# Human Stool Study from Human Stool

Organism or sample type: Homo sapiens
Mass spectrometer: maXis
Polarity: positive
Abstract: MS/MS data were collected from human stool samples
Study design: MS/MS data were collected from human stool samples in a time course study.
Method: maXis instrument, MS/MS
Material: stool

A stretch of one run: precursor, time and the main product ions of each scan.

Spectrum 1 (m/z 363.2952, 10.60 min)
363.2938 (100), 199.1406 (24), 152.0333 (23), 133.1037 (19), 179.1419 (18), 190.1350 (17), 189.0281 (16), 117.0697 (16), 337.2684 (15), 196.1393 (15), 160.1283 (15), 166.1282 (15), 316.0883 (15), 178.1278 (15), 149.1500 (15), 321.1693 (15), 133.9651 (14), 209.1800 (14), 269.2322 (14), 340.2355 (14), 346.2941 (14), 108.0497 (14)

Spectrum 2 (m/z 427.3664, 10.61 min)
165.0938 (100), 205.1227 (15), 166.0965 (13), 321.2182 (7), 109.1038 (7), 137.0976 (5), 151.0750 (4), 137.1385 (4), 206.1282 (4), 163.1480 (4), 135.0804 (3)

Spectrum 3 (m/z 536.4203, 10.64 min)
536.4203 (100), 184.0787 (98), 104.1096 (87), 125.0019 (27), 105.1149 (9), 503.2929 (9), 253.0639 (9), 534.3081 (8), 309.2068 (8), 166.0702 (8), 521.3013 (7), 259.7928 (7), 534.3888 (7), 519.4135 (6), 97.1058 (6), 143.0716 (6), 221.1233 (6), 328.2438 (6), 271.0130 (6), 356.2582 (6), 166.1070 (6), 123.1164 (6)

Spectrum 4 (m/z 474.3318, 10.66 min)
196.0639 (100), 178.0536 (68), 160.0420 (32), 197.0678 (13), 134.0631 (10), 179.0572 (7), 153.0453 (7), 132.0472 (5), 135.0341 (4)

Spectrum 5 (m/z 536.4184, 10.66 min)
104.1095 (100), 536.4205 (77), 184.0759 (65), 125.0019 (37), 534.4067 (22), 109.1061 (14), 105.0684 (12), 105.1101 (11), 111.1168 (11), 503.2959 (11), 533.4004 (10), 166.0640 (9), 240.1069 (9), 534.3079 (8), 126.0047 (8), 103.9730 (8), 521.3107 (8), 124.0776 (7), 507.2415 (7), 238.0670 (7), 173.0176 (7), 98.9894 (7)

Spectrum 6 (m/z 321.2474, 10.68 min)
321.2448 (100), 107.0865 (22), 145.1047 (21), 135.1151 (21), 161.1336 (20), 201.1711 (20), 123.1189 (19), 133.1049 (19), 287.2333 (17), 261.2186 (16), 121.1043 (16), 155.0916 (16), 287.2855 (16), 287.3072 (15), 151.9548 (15), 95.0900 (15), 319.1723 (15), 149.1428 (13), 280.1098 (13), 105.0729 (13), 137.0960 (12), 185.1312 (12)

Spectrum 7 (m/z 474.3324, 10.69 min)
196.0644 (100), 178.0535 (53), 160.0421 (36), 197.0681 (10), 134.0621 (8), 179.0576 (6), 153.0450 (4), 161.0461 (4), 132.0465 (4)

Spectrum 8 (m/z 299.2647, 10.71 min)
141.1296 (100), 109.1030 (61), 123.1194 (47), 147.1191 (41), 107.0886 (40), 133.1045 (33), 95.0885 (31), 235.2455 (26), 253.2561 (25), 183.1760 (23), 169.1630 (20), 105.0718 (20), 121.1028 (19), 161.1354 (19), 245.2292 (17), 263.2446 (17), 135.1190 (17), 137.1356 (16), 151.1145 (16), 151.1522 (14), 175.1493 (14), 142.1340 (14)

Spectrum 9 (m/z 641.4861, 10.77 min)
343.2284 (100), 344.2329 (18), 345.2350 (15), 321.2460 (11), 299.2674 (10), 281.2579 (9), 341.2211 (9), 135.1180 (8), 322.2449 (8), 361.2331 (7), 377.2266 (7), 327.2339 (6), 165.0945 (6), 426.1281 (6), 354.1878 (6), 415.1211 (6), 194.7888 (5), 149.1230 (5), 181.1858 (5), 600.2332 (5), 259.0787 (5), 490.3982 (5)

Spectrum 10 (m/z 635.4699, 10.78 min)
321.2469 (100), 355.2242 (67), 373.2305 (47), 337.2138 (42), 327.2362 (27), 356.2243 (22), 635.4732 (22), 322.2488 (19), 328.2403 (17), 335.1334 (15), 256.1117 (14), 338.2072 (13), 337.2905 (12), 339.2189 (12), 391.7745 (12), 323.2483 (12), 564.3206 (11), 336.2824 (10), 371.1883 (10), 578.5231 (10), 391.2644 (10), 474.6793 (10)

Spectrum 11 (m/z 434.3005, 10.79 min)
136.0423 (100), 154.0529 (31), 141.1303 (21), 416.2901 (13), 108.0470 (12), 123.1191 (10), 137.0449 (8), 253.2567 (7), 245.2310 (6), 147.1201 (5), 109.1036 (5), 235.2494 (4), 276.1664 (4), 161.1347 (4), 398.2792 (4), 107.0887 (4), 263.2426 (4), 281.2518 (4), 95.0880 (4), 133.1051 (4), 121.1030 (3), 169.1609 (3)

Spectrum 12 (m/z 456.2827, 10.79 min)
456.2814 (100), 438.2716 (61), 439.2749 (11), 165.0959 (10), 440.2741 (8), 439.3248 (7), 160.0428 (6), 438.3605 (5), 372.1993 (5), 337.2095 (4), 178.0508 (4), 421.1406 (4), 355.2218 (4), 132.0484 (4), 168.1369 (4), 134.0662 (4), 158.1507 (4), 167.0850 (4), 345.1627 (3), 137.0983 (3), 445.2710 (3), 212.1401 (3)

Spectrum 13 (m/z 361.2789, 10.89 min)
361.2766 (100), 98.9783 (24), 189.1261 (15), 198.1300 (15), 119.0813 (14), 109.1015 (14), 102.9698 (10), 111.1227 (10), 177.1217 (10), 253.1926 (9), 200.1170 (9), 292.1117 (9), 323.2107 (9), 180.1325 (9), 341.2271 (9), 135.1175 (9), 191.1122 (9), 263.0733 (8), 170.1140 (8), 189.2327 (8), 175.0361 (8), 199.1243 (8)

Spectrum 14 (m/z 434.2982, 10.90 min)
151.0776 (100), 136.0421 (46), 152.0811 (33), 154.0524 (18), 141.1297 (12), 217.1230 (10), 165.0971 (9), 191.1089 (9), 205.1261 (7), 123.0844 (6), 416.2896 (6), 123.1179 (6), 203.1072 (6), 109.1047 (6), 221.1259 (5), 177.0936 (5), 192.1136 (5), 108.0483 (4), 398.2789 (4), 432.3647 (4), 111.0801 (4), 161.1329 (4)

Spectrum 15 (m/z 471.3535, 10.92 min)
471.3542 (100), 196.0622 (46), 178.0525 (16), 160.0411 (15), 321.2868 (8), 134.0590 (5), 135.1175 (5), 198.1343 (4), 322.2883 (4), 104.0475 (4), 93.0778 (4), 334.1099 (4), 384.3255 (4), 121.1082 (3), 123.0651 (3), 197.0737 (3), 358.2797 (3), 390.1970 (3), 462.6674 (3), 152.0377 (3), 255.0812 (3), 149.0452 (3)

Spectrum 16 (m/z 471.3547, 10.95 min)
471.3555 (100), 196.0640 (83), 178.0523 (53), 160.0433 (46), 189.1204 (17), 321.2825 (13), 175.1548 (13), 134.0614 (11), 153.0461 (10), 173.0696 (9), 198.1301 (9), 322.2874 (9), 264.1161 (8), 373.2542 (8), 415.2257 (8), 132.9958 (8), 136.1270 (8), 217.1664 (8), 244.0103 (8), 195.9248 (8), 342.1113 (8), 117.0738 (8)

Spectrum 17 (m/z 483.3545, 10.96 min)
483.3601 (100), 319.2632 (22), 165.0938 (22), 320.2793 (19), 123.1205 (12), 481.3597 (11), 448.7503 (11), 136.0468 (10), 262.1653 (9), 326.2402 (9), 342.0525 (9), 94.0451 (9), 154.0490 (9), 372.2296 (9), 390.2204 (9), 173.9808 (9), 179.0247 (9), 367.2454 (9), 193.1562 (8), 233.2059 (8), 302.1167 (8), 326.3300 (8)

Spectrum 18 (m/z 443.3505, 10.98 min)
165.0932 (100), 443.3456 (52), 149.0973 (17), 151.0788 (16), 166.0978 (15), 149.1284 (15), 217.1968 (12), 175.1544 (12), 441.3089 (11), 205.1232 (11), 203.1777 (10), 215.1849 (10), 257.1942 (10), 266.0777 (10), 138.0589 (10), 179.0809 (9), 298.2004 (9), 130.0847 (9), 137.1000 (9), 153.0988 (9), 222.9697 (9), 407.3531 (9)

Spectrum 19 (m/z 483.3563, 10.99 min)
483.3559 (100), 321.2781 (34), 319.2661 (30), 190.1393 (20), 377.2360 (16), 320.2664 (15), 481.3732 (15), 472.2265 (14), 329.2485 (14), 205.1915 (14), 309.2763 (14), 349.2220 (12), 109.1018 (12), 162.1064 (12), 400.2550 (12), 424.2341 (12), 267.1747 (11), 448.1235 (11), 165.1049 (11), 104.1088 (11), 174.0648 (11), 316.6963 (11)

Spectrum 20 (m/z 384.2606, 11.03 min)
135.0466 (100), 175.0804 (17), 187.0726 (13), 171.0837 (12), 162.0671 (11), 161.0572 (10), 149.0630 (10), 145.0635 (9), 110.0629 (9), 143.0512 (9), 103.0601 (8), 123.0549 (8), 159.0446 (8), 117.0728 (8), 311.1588 (8), 129.0707 (7), 131.0515 (7), 173.0646 (7), 173.1348 (7), 136.0502 (6), 178.0895 (6), 161.0804 (6)

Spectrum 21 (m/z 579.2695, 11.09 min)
535.2819 (100), 536.2856 (31), 537.2881 (28), 535.3680 (8), 538.2991 (5), 577.3945 (5), 193.0996 (5), 489.2673 (5), 536.0516 (5), 579.2758 (4), 434.2322 (4), 506.2421 (4), 507.2800 (4), 302.8043 (4), 468.2384 (4), 448.2343 (4), 463.2280 (4), 492.2973 (4), 535.1738 (4), 213.0497 (3), 251.1441 (3), 259.1068 (3)

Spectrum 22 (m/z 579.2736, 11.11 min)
535.2785 (100), 537.2982 (34), 536.2818 (31), 506.2397 (9), 538.3167 (8), 489.2748 (8), 301.1431 (8), 507.2443 (7), 518.2941 (7), 517.2739 (7), 131.0841 (6), 447.2188 (6), 463.2604 (6), 537.3829 (6), 293.2051 (5), 576.4232 (5), 360.2133 (5), 460.2345 (5), 166.1349 (5), 326.2152 (5), 505.2996 (5), 537.4211 (5)

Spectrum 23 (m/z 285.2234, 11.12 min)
285.2254 (100), 201.1300 (20), 222.9133 (18), 169.1667 (17), 119.0901 (15), 123.1171 (15), 214.1802 (13), 105.0743 (13), 133.9834 (12), 215.1442 (11), 263.8838 (11), 121.1051 (11), 139.1089 (10), 230.2286 (10), 191.1480 (10), 134.1100 (9), 135.1159 (9), 159.0795 (9), 161.1435 (9), 104.0580 (9), 272.1132 (9), 97.0430 (9)

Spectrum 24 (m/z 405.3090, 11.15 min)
151.0781 (100), 191.1113 (25), 152.0821 (11), 108.0621 (6), 123.0823 (6), 203.1013 (5), 150.0650 (5), 204.1025 (4), 135.0833 (4), 175.1182 (4), 387.2706 (4), 107.0828 (4), 141.0010 (3), 344.1001 (3), 346.1829 (3), 164.0916 (3), 205.1290 (3), 217.9936 (3), 403.2907 (3), 153.1161 (3), 189.1359 (3), 218.0288 (3)

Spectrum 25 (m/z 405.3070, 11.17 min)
151.0787 (100), 152.0870 (14), 191.1096 (13), 123.0852 (10), 205.1235 (8), 161.1005 (8), 117.0695 (7), 163.1142 (7), 347.2044 (7), 403.2861 (7), 188.0316 (6), 152.0011 (6), 201.0579 (6), 192.1186 (6), 283.1062 (6), 223.1119 (5), 200.0360 (5), 132.9751 (5), 149.0988 (5), 177.0962 (5), 150.8075 (5), 267.1788 (5)

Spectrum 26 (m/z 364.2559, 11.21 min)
136.0415 (100), 364.2557 (60), 346.2463 (35), 108.0461 (29), 110.0624 (15), 211.2098 (11), 347.2565 (11), 154.0535 (10), 138.0571 (10), 164.0361 (9), 137.0439 (6), 320.2569 (6), 220.1057 (6), 109.1000 (5), 317.1839 (5), 290.1783 (5), 206.0802 (5), 95.0882 (5), 234.1244 (3), 276.1624 (3), 192.0675 (3), 335.2054 (3)

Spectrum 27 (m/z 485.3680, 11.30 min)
485.3678 (100), 465.3688 (5), 411.3250 (5), 482.3650 (4), 319.2713 (4), 287.1689 (4), 483.3518 (4), 342.2648 (4), 139.0856 (3), 418.6827 (3), 167.0426 (3), 191.0689 (3), 303.2086 (3), 235.2160 (3), 292.9919 (3), 424.0238 (3), 135.1138 (3), 183.0816 (3), 301.1458 (3), 165.0948 (3), 346.2487 (3), 256.1774 (3)

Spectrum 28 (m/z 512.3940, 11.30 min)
142.0280 (100), 189.1689 (20), 177.1676 (20), 236.0953 (17), 342.3089 (16), 131.0874 (16), 238.0782 (15), 372.2483 (15), 236.1284 (13), 215.1697 (13), 341.2986 (13), 121.1032 (12), 355.2607 (12), 149.1365 (11), 175.1701 (11), 495.4049 (11), 373.2745 (10), 178.0547 (10), 173.0254 (9), 218.0895 (9), 105.0699 (9), 253.0847 (9)

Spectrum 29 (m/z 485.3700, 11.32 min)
485.3667 (100), 160.0400 (5), 482.3738 (4), 110.1046 (3), 335.2738 (3), 483.3645 (3), 237.1992 (3), 440.4053 (3), 219.1833 (3), 238.0694 (3), 341.4164 (3), 123.1204 (3), 244.2026 (3), 183.1034 (3), 273.7087 (3), 339.1467 (3), 352.1845 (3), 95.0810 (3), 186.0741 (3), 474.7214 (3), 455.8351 (3), 483.2640 (3)

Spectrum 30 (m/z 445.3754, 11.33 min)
165.0942 (100), 166.0965 (17), 203.1100 (12), 177.0923 (7), 137.0966 (6), 165.0565 (5), 182.0813 (5), 189.0939 (5), 149.1008 (4), 136.0773 (3), 205.1236 (3), 204.1151 (3)

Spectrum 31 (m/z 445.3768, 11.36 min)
165.0945 (100), 203.1109 (14), 177.0955 (13), 149.0996 (12), 166.0975 (10), 178.0951 (9), 204.1168 (8), 217.1286 (8), 443.3292 (8), 137.0988 (7), 427.3583 (5), 165.0602 (5), 150.1007 (5), 189.0916 (4), 205.1332 (4), 178.1376 (4), 236.0529 (4), 110.9805 (4), 163.1178 (4), 347.2634 (4), 134.1146 (4), 341.1833 (4)

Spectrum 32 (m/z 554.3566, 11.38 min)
369.3434 (100), 155.0103 (47), 98.9897 (32), 370.3497 (29), 173.0223 (23), 184.0753 (22), 535.3282 (21), 382.3377 (20), 407.3125 (20), 551.2554 (20), 370.4123 (19), 552.2701 (17), 260.0599 (17), 449.3224 (16), 536.3212 (15), 391.4590 (14), 328.0486 (14), 109.1029 (13), 368.1121 (13), 179.1912 (13), 189.1317 (13), 203.0245 (12)

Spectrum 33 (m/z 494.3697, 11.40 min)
322.3528 (100), 323.3570 (33), 340.3622 (24), 494.3719 (20), 341.3659 (9), 420.3357 (9), 476.3579 (8), 324.3646 (8), 98.9865 (6), 155.0118 (5), 421.3406 (5), 177.1305 (5), 478.3698 (5), 491.2937 (4), 477.3635 (4), 416.2507 (3), 477.8491 (3)

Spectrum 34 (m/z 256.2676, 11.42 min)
256.2679 (100), 115.9687 (20), 130.1207 (19), 135.1130 (13), 174.8995 (11), 102.0927 (11), 192.8771 (11), 107.0866 (11), 231.9022 (11), 146.9970 (10), 158.9730 (10), 168.0849 (10), 220.1024 (10), 156.8860 (10), 174.1275 (10), 254.1362 (10), 143.9999 (9), 189.1753 (9), 109.1078 (9), 144.1502 (9), 117.9585 (9), 165.9528 (9)

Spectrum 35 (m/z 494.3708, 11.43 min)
322.3530 (100), 340.3638 (27), 323.3569 (24), 494.3736 (17), 155.0126 (14), 341.3659 (9), 476.3619 (9), 420.3316 (4), 324.3582 (4)

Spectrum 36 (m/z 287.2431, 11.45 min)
287.2413 (100), 189.1652 (29), 147.1201 (26), 123.1183 (24), 132.0873 (22), 269.2280 (20), 145.1082 (20), 230.0897 (19), 165.1269 (19), 137.1318 (17), 285.2270 (17), 183.1346 (17), 175.1556 (17), 163.1373 (16), 171.1202 (16), 165.1677 (16), 107.0874 (16), 121.1150 (16), 135.1149 (15), 124.0884 (15), 146.1092 (15), 285.2998 (15)

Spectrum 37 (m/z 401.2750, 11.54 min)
401.2707 (100), 399.3422 (19), 201.1369 (15), 105.0742 (14), 257.2383 (13), 336.9686 (13), 189.1700 (13), 119.0478 (12), 161.0399 (12), 310.3290 (12), 341.2454 (12), 342.2435 (12), 303.3028 (12), 124.0884 (12), 152.0722 (11), 381.0713 (11), 133.1173 (11), 215.1465 (11), 257.2157 (11), 156.9944 (11), 259.1773 (11), 171.0748 (11)

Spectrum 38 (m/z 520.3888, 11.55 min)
348.3683 (100), 366.3788 (52), 349.3716 (26), 520.3837 (19), 367.3832 (18), 446.3574 (11), 350.3766 (10), 502.3646 (10), 190.1719 (8), 142.0282 (7), 98.9857 (7), 348.4185 (7), 121.1013 (7), 479.3604 (7), 447.3543 (7), 218.7980 (6), 277.2291 (6), 338.0825 (6), 155.0148 (6), 190.9650 (6), 368.3883 (5), 95.0878 (5)

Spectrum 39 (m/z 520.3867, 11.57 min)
348.3690 (100), 349.3719 (37), 366.3783 (29), 155.0133 (19), 520.3826 (16), 502.3825 (16), 503.3887 (13), 446.3487 (13), 479.3683 (11), 367.3810 (11), 95.0854 (7), 237.1500 (7), 98.1008 (7), 123.1139 (6), 349.3029 (6), 203.1828 (6), 109.1003 (6), 347.3026 (5), 229.1917 (5), 249.1884 (5), 350.3710 (5), 279.2405 (5)

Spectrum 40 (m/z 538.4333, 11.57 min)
538.4366 (100), 184.0754 (95), 104.1096 (94), 125.0012 (24), 499.3263 (16), 185.0807 (14), 166.0687 (10), 181.0247 (10), 188.1541 (9), 249.1257 (8), 177.1199 (8), 107.0845 (8), 147.1150 (8), 415.2169 (8), 536.4006 (8), 94.0758 (8), 53.0203 (7), 126.0980 (7), 150.1003 (7), 215.8937 (7), 200.0555 (7), 68.0578 (7)

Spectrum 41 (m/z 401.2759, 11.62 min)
401.2737 (100), 125.0204 (12), 113.0611 (7), 299.2462 (7), 159.1164 (4), 399.3166 (4), 197.1167 (4), 125.9088 (3), 331.9491 (3), 136.0531 (3), 399.3678 (3), 120.0980 (3), 157.1030 (3), 133.8203 (3), 359.2486 (3), 185.0132 (3), 255.2218 (3), 283.2526 (3), 167.1097 (3), 171.1133 (3), 187.1608 (3), 95.0910 (3)

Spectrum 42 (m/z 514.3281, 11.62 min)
372.2643 (100), 238.0779 (86), 412.2937 (80), 354.2525 (72), 178.0551 (70), 514.3270 (67), 160.0425 (64), 134.0623 (49), 454.3149 (40), 161.0420 (32), 166.0535 (29), 373.2683 (26), 455.3102 (26), 341.2954 (25), 135.0625 (25), 149.1346 (24), 355.2550 (24), 239.0755 (23), 394.2929 (22), 136.0383 (21), 179.0591 (21), 413.3052 (19)

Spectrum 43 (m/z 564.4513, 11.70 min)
104.1095 (100), 184.0764 (99), 564.4493 (79), 125.0007 (39), 185.0781 (14), 105.1122 (11), 166.0690 (10), 548.3469 (9), 546.4424 (8), 89.9407 (7), 144.0812 (7), 159.1262 (7), 310.1472 (7), 451.2468 (7), 371.0647 (6), 407.1844 (6), 213.1270 (6), 372.1952 (6), 223.9978 (6), 332.0464 (6), 100.9888 (6), 126.0670 (6)

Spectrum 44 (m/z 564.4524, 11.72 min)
184.0776 (100), 104.1099 (93), 564.4540 (89), 125.0020 (34), 105.1121 (11), 562.4236 (10), 439.1553 (6), 166.0650 (6), 181.0251 (5), 185.0765 (5), 351.2470 (5), 233.0027 (5), 363.8290 (5), 147.1225 (5), 561.3986 (5), 199.9885 (5), 103.8513 (4), 191.1740 (4), 171.1191 (4), 240.0972 (4), 181.0464 (4), 186.0798 (4)

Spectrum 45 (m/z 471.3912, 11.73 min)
471.3901 (100), 178.0497 (19), 196.0596 (10), 453.3479 (9), 225.1763 (8), 311.6859 (8), 321.2154 (8), 137.9888 (7), 408.9392 (7), 434.2777 (7), 169.0246 (7), 156.0897 (7), 226.1808 (7), 160.0409 (7), 215.0480 (7), 365.2636 (7), 440.3058 (7), 103.9851 (7), 159.1212 (7), 332.1116 (7), 452.2890 (7), 443.1216 (7)

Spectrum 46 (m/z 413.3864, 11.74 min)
149.0986 (100), 189.1309 (54), 150.1033 (13), 174.1052 (12), 190.1368 (12), 203.1463 (10), 188.1220 (7), 175.1135 (7), 176.1194 (5), 149.1349 (5), 413.3817 (4), 121.1065 (4), 151.1072 (3), 163.1148 (3), 116.0609 (3), 394.2882 (3)

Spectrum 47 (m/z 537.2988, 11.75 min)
537.2974 (100), 509.3009 (41), 510.3087 (15), 437.2759 (15), 508.2597 (11), 522.2772 (7), 422.2599 (6), 438.2790 (5), 523.2661 (4), 464.2696 (4), 435.2544 (4), 521.2733 (4), 449.2339 (3), 104.1094 (3), 407.2326 (3), 142.0256 (3), 494.2391 (3), 511.3171 (3), 463.2676 (3), 367.3257 (2), 465.3214 (2), 421.2446 (2)

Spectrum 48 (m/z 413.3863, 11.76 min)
149.0993 (100), 189.1318 (40), 150.1048 (12), 203.1451 (8), 175.1153 (7), 190.1353 (7), 91.0533 (6), 174.1078 (6), 133.1014 (6), 161.0970 (6), 116.0674 (5), 333.2611 (5), 157.0990 (5), 411.2998 (4), 147.0840 (4), 80.9122 (4), 159.0845 (4), 288.8803 (4), 205.1289 (4), 375.0729 (4), 129.0728 (4), 209.0765 (4)

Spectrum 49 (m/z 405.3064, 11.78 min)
405.3043 (100), 344.2093 (14), 339.2297 (10), 187.0084 (9), 136.0043 (9), 228.9667 (9), 116.0781 (8), 190.1421 (8), 126.0917 (8), 197.0758 (8), 187.7867 (8), 313.0879 (7), 238.0454 (7), 109.1060 (7), 179.9783 (7), 226.1423 (7), 197.1037 (7), 250.0999 (7), 152.0798 (7), 178.9451 (7), 224.0664 (7), 240.8814 (7)

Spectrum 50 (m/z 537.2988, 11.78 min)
537.2979 (100), 509.3028 (58), 437.2805 (15), 510.3073 (13), 464.2699 (8), 184.0777 (8), 511.3092 (7), 438.2809 (6), 507.2555 (6), 522.2759 (6), 523.2781 (5), 104.1112 (5), 449.2413 (5), 508.2628 (4), 408.2261 (3), 465.3117 (3), 366.3397 (3), 422.2546 (3), 510.3643 (3), 423.2584 (3), 465.2530 (3), 407.2241 (3)

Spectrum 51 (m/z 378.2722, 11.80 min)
136.0415 (100), 378.2711 (46), 108.0468 (28), 360.2596 (21), 154.0530 (16), 137.0440 (13), 334.2838 (9), 110.0631 (8), 109.1061 (8), 138.0580 (7), 225.2265 (6), 361.2663 (4), 335.2825 (4), 234.1185 (4), 164.0368 (3), 109.0328 (3), 206.0784 (3), 220.1011 (3)

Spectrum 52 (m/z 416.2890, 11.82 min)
136.0405 (100), 154.0490 (29), 218.0836 (25), 152.0348 (22), 108.0444 (19), 232.1020 (18), 134.0242 (18), 105.0699 (18), 292.1607 (16), 107.0894 (16), 180.0303 (16), 306.1719 (15), 190.0550 (14), 204.0686 (14), 149.0989 (14), 109.1048 (14), 110.0652 (13), 416.2888 (13), 119.0878 (13), 245.2275 (13), 328.2173 (12), 149.1316 (12)

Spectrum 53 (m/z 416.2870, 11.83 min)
136.0411 (100), 152.0374 (59), 154.0532 (46), 108.0482 (34), 204.0695 (34), 149.0989 (29), 232.0960 (26), 134.0267 (23), 135.1183 (21), 218.0843 (18), 274.1489 (16), 97.1071 (16), 109.1057 (15), 264.1318 (15), 153.0420 (15), 279.1388 (15), 318.1810 (14), 414.3438 (13), 95.0894 (13), 151.1138 (12), 190.1747 (12), 222.0843 (12)

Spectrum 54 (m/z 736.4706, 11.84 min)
308.0970 (100), 165.0941 (61), 179.0512 (55), 162.0247 (30), 309.0996 (26), 233.0634 (24), 405.3103 (10), 181.0493 (9), 291.0633 (7), 377.2724 (6), 234.0724 (6), 166.0943 (6), 215.0493 (6), 245.0741 (5), 310.0883 (5), 164.0236 (4), 130.0549 (4), 351.2572 (4), 734.4982 (4), 187.0531 (4), 613.2386 (4), 180.0528 (4)

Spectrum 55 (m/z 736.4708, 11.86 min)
308.0967 (100), 179.0518 (89), 165.0932 (60), 162.0260 (30), 233.0622 (25), 309.1015 (24), 291.0669 (7), 166.0937 (7), 308.1382 (6), 142.0386 (6), 180.0529 (6), 379.2937 (6), 290.0887 (6), 116.0219 (5), 146.0248 (5), 430.3902 (5), 170.0302 (5), 245.0680 (5), 405.3062 (5), 205.1245 (5), 377.2635 (5), 205.0676 (5)

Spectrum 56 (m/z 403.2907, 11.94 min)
403.2885 (100), 135.1196 (6), 401.3329 (5), 343.2640 (5), 101.0066 (5), 262.1651 (5), 235.0702 (5), 174.1387 (4), 189.1726 (4), 191.0555 (4), 319.2051 (4), 227.1292 (4), 363.1729 (4), 165.9221 (4), 181.1265 (4), 204.1674 (4), 288.0628 (4), 119.0890 (4), 154.0444 (4), 179.1895 (4), 156.9843 (4), 327.2172 (4)

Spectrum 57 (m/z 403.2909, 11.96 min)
403.2902 (100), 343.2651 (14), 147.1201 (7), 324.8201 (7), 166.0862 (7), 401.3370 (7), 190.9981 (7), 251.1697 (7), 251.0878 (7), 177.0911 (7), 198.1179 (7), 133.1242 (7), 183.1306 (7), 248.1294 (6), 281.1151 (6), 401.2162 (6), 189.0088 (6), 207.1179 (6), 159.1186 (6), 217.1167 (6), 201.1680 (6), 304.2697 (6)

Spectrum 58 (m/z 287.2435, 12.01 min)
287.2434 (100), 135.0837 (41), 175.1453 (38), 119.0878 (34), 165.1264 (34), 109.1047 (33), 231.1701 (32), 124.0913 (27), 269.2292 (27), 133.1080 (25), 134.1028 (25), 186.1493 (24), 163.1463 (23), 213.1544 (22), 243.2095 (21), 107.0989 (20), 285.2199 (19), 149.1369 (19), 93.0721 (18), 115.0535 (17), 117.0758 (17), 268.2734 (17)

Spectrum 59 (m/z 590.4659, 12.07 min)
590.4671 (100), 104.1083 (99), 184.0776 (91), 125.0017 (31), 166.0626 (17), 588.4537 (14), 167.0661 (13), 391.9902 (11), 147.1176 (10), 275.2337 (10), 295.1436 (10), 181.0383 (10), 293.0982 (10), 325.2213 (10), 109.1059 (10), 306.1343 (10), 440.0761 (10), 423.0963 (9), 573.3489 (9), 219.1358 (9), 143.0071 (9), 149.0940 (9)

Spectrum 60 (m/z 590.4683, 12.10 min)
590.4626 (100), 104.1089 (97), 184.0749 (96), 125.0033 (50), 588.4551 (30), 119.0848 (26), 185.0803 (25), 166.0668 (24), 240.1049 (22), 181.0352 (22), 452.2101 (21), 283.1084 (19), 151.1130 (18), 337.2726 (18), 456.2602 (17), 290.1824 (17), 183.1494 (17), 109.1122 (16), 148.0644 (16), 278.0905 (16), 492.2129 (16), 104.0743 (15)

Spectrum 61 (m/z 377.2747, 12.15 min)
377.2730 (100), 125.0228 (19), 113.0589 (19), 161.1367 (18), 174.9909 (16), 189.0141 (16), 219.0392 (13), 143.0807 (12), 107.0559 (12), 179.0086 (11), 95.0462 (11), 131.9936 (11), 225.2207 (11), 235.8817 (11), 238.0726 (10), 153.0199 (10), 254.1838 (10), 142.9887 (10), 199.0337 (10), 333.1264 (9), 193.2130 (9), 265.0990 (9)

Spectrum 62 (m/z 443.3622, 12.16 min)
149.0990 (100), 109.1032 (20), 135.1214 (12), 150.1025 (11), 121.1015 (9), 136.0459 (7), 217.1165 (7), 219.1804 (7), 95.0850 (6), 165.0942 (6), 219.1400 (6), 289.2566 (6), 245.1604 (6), 206.0891 (6), 216.0663 (5), 122.1057 (5), 137.0363 (5), 97.1173 (5), 174.1066 (5), 141.0739 (5), 205.1640 (4), 137.1307 (4)

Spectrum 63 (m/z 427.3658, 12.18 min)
165.0935 (100), 205.1256 (24), 191.1076 (19), 203.1102 (13), 177.0932 (13), 187.1118 (12), 163.1088 (11), 149.1008 (11), 166.0980 (10), 204.1118 (9), 189.0986 (9), 178.0911 (9), 189.1287 (7), 149.1277 (7), 219.1428 (7), 201.1735 (7), 217.1273 (7), 187.1491 (7), 189.1630 (6), 177.1223 (6), 107.0896 (6), 137.0969 (6)
